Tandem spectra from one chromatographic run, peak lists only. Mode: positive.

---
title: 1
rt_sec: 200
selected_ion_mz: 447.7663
masses: [439.2495,428.2666,254.1392,232.1300,210.1156,188.1046,166.0946,144.0772,133.0846,89.0598]
heights: [72.38,56.81,38.21,36.19,57.27,59.32,46.25,38.21,65.34,100.00]

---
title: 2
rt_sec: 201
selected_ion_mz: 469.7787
masses: [461.2677,254.1443,232.1324,210.1178,199.1305,188.1040,177.1134,166.0925,133.0871,89.0597]
heights: [48.73,28.66,36.94,44.90,19.10,48.73,56.35,49.68,83.45,100.00]

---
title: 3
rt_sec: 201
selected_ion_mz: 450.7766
masses: [177.1143,155.0984,146.0951,133.0858,131.0714,124.0813,102.0689,89.0603,87.0455,80.0548]
heights: [53.17,24.52,13.06,100.00,15.92,16.56,31.52,99.02,15.92,20.39]

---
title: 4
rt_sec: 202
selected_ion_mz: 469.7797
masses: [461.2583,458.7973,450.2792,232.1337,188.1034,177.1140,166.0903,144.0774,133.0856,89.0601]
heights: [59.86,19.96,17.87,48.49,38.28,46.41,29.00,24.60,74.95,100.00]

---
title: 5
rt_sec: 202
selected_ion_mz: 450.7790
masses: [221.1364,199.1274,177.1121,155.0993,133.0878,124.0819,102.0700,89.0611,87.0437,80.0552]
heights: [16.56,31.05,71.09,26.71,100.00,15.66,11.55,73.54,11.94,17.97]

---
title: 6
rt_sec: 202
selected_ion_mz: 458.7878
masses: [457.2397,265.1659,221.1409,188.1041,177.1099,166.0919,155.0985,144.0774,133.0864,89.0607]
heights: [30.91,21.88,34.23,27.73,38.50,22.03,15.69,26.15,76.71,100.00]

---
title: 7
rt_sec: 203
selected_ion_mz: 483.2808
masses: [232.1295,221.1428,210.1170,188.1012,177.1126,166.0925,155.0998,144.0792,133.0855,89.0606]
heights: [19.84,17.29,20.48,24.65,62.55,27.51,17.44,30.08,100.00,79.05]

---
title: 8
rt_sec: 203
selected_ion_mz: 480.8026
masses: [479.2489,472.2859,221.1430,210.1170,199.1257,188.0986,177.1124,144.0771,133.0856,89.0604]
heights: [44.07,32.23,33.89,34.16,31.40,31.69,36.91,35.82,100.00,66.11]

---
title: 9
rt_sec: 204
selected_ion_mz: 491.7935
masses: [483.7823,483.2756,480.7985,472.2909,232.1317,210.1176,166.0863,144.0781,133.0857,89.0590]
heights: [44.09,69.87,25.46,26.39,44.73,31.37,33.23,32.30,100.00,58.69]

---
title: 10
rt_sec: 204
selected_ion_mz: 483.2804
masses: [265.1597,221.1381,210.1180,199.1269,188.1063,177.1126,166.0905,144.0788,133.0873,89.0598]
heights: [15.89,15.89,32.98,25.76,20.83,58.25,26.27,23.89,80.57,100.00]

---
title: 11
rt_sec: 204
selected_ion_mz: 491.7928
masses: [483.7967,483.2795,472.2999,254.1457,221.1396,177.1147,166.0919,133.0858,122.0655,89.0611]
heights: [20.29,76.22,27.54,24.35,35.35,75.05,35.64,99.41,22.31,100.00]

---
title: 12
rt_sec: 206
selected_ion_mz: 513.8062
masses: [505.7948,505.2906,503.3206,210.1173,188.1045,177.1142,166.0938,144.0783,133.0856,89.0606]
heights: [37.89,51.32,34.59,41.41,25.66,27.54,29.42,26.12,100.00,65.87]

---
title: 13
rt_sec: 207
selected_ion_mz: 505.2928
masses: [243.1514,232.1303,221.1373,210.1161,188.1039,177.1117,166.0899,144.0771,133.0857,89.0603]
heights: [14.49,19.43,35.18,46.85,32.81,54.05,46.41,26.64,100.00,83.94]

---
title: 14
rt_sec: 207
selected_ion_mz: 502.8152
masses: [501.2596,232.1274,221.1355,188.1056,177.1127,166.0870,144.0816,133.0856,131.0651,89.0607]
heights: [17.48,24.76,8.74,23.30,27.83,13.11,10.03,95.31,8.42,100.00]

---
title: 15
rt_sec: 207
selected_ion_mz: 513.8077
masses: [505.7953,505.2968,502.8094,232.1290,210.1152,188.1077,177.1124,134.0906,133.0854,89.0610]
heights: [38.43,52.54,33.33,31.35,21.75,18.92,47.17,21.19,100.00,87.55]

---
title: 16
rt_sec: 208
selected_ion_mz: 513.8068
masses: [505.2853,243.1501,232.1257,221.1414,188.1087,177.1122,166.0916,134.0879,133.0877,89.0604]
heights: [24.58,19.13,22.95,14.76,15.03,45.63,24.58,18.03,33.89,100.00]

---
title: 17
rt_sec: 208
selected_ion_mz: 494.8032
masses: [251.0749,221.1368,199.1273,199.1035,177.1112,175.0957,155.0979,133.0847,89.0607,87.0434]
heights: [9.76,20.39,34.72,9.11,55.76,10.19,22.13,59.23,100.00,8.68]

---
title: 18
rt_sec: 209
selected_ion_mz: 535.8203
masses: [535.8196,527.8096,527.3169,524.8278,254.1401,210.1181,177.1131,144.0799,133.0879,89.0609]
heights: [76.71,31.32,53.47,32.18,36.50,30.47,62.65,39.38,100.00,75.88]

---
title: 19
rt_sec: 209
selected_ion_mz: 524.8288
masses: [523.2822,485.0228,254.1505,221.1394,210.1118,188.1034,177.1134,155.0980,133.0869,89.0605]
heights: [21.30,11.73,13.17,22.56,14.26,13.00,49.46,14.62,100.00,72.36]

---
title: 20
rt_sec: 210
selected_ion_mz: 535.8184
masses: [527.8035,527.3074,525.3255,232.1278,177.1122,166.0929,144.0741,133.0869,102.0697,89.0589]
heights: [23.73,37.84,20.62,19.21,26.56,21.47,17.52,100.00,20.34,66.94]

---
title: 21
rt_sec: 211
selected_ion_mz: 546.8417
masses: [545.2865,243.1513,221.1398,210.1183,177.1135,166.0899,133.0871,117.0898,102.0683,89.0600]
heights: [53.32,18.33,22.00,20.17,39.33,20.17,82.32,11.00,10.83,100.00]

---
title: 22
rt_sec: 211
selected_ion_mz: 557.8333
masses: [557.8349,550.3275,549.8224,549.3156,546.8492,254.1418,177.1123,134.0917,133.0868,89.0590]
heights: [78.81,36.77,36.77,83.79,37.06,60.74,51.71,33.64,100.00,88.48]

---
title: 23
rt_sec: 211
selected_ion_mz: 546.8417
masses: [545.2936,243.1499,232.1338,199.1243,177.1147,166.0934,155.1010,133.0857,89.0599,87.0460]
heights: [22.55,21.00,23.51,21.96,62.06,18.49,20.23,81.30,100.00,36.60]

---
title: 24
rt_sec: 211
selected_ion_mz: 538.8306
masses: [265.1660,243.1579,221.1410,199.1259,177.1134,166.0936,155.1015,133.0860,124.0823,89.0611]
heights: [15.08,12.06,16.50,23.17,69.53,13.49,27.61,100.00,19.20,58.11]

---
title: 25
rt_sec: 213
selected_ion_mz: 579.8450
masses: [579.8439,571.3224,568.8596,221.1525,210.1133,188.1026,177.1115,166.0916,133.0856,89.0599]
heights: [81.98,34.42,36.40,23.94,29.83,35.40,35.74,49.51,78.37,100.00]

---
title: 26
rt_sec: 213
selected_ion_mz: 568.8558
masses: [567.2944,265.1618,232.1292,221.1410,199.1239,177.1121,166.0896,144.0771,133.0868,89.0604]
heights: [34.72,23.14,23.54,39.09,22.77,45.36,36.06,24.48,100.00,97.51]

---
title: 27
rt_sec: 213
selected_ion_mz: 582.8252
masses: [582.8261,580.3417,579.8462,571.8381,571.3300,221.1397,210.1154,144.0776,133.0856,89.0585]
heights: [100.00,12.69,37.98,10.11,27.58,11.36,8.87,6.49,18.32,13.74]

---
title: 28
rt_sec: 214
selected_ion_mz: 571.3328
masses: [254.1456,243.1555,232.1324,210.1153,188.1023,177.1115,166.0904,144.0770,133.0868,89.0606]
heights: [20.07,20.07,26.17,30.83,37.99,25.81,28.66,26.17,100.00,74.56]

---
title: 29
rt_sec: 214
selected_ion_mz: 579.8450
masses: [579.8440,572.3443,571.8370,571.3305,569.3563,276.1544,166.0916,134.0873,133.0842,89.0614]
heights: [100.00,23.68,33.03,38.94,21.18,25.24,29.59,24.30,62.01,44.24]

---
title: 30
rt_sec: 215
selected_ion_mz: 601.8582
masses: [601.8570,599.8785,593.8411,593.3502,590.8623,298.1688,177.1147,144.0775,133.0851,89.0600]
heights: [100.00,19.95,40.75,51.17,23.12,22.25,38.43,36.99,89.60,62.16]

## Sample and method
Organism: Homo sapiens
Acquired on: maXis impact HD
Material: stool (fecal swab)
Method: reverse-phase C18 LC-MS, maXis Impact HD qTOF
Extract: 90% ethanol-water
Title: American Gut Phase 1 - Metabolomics
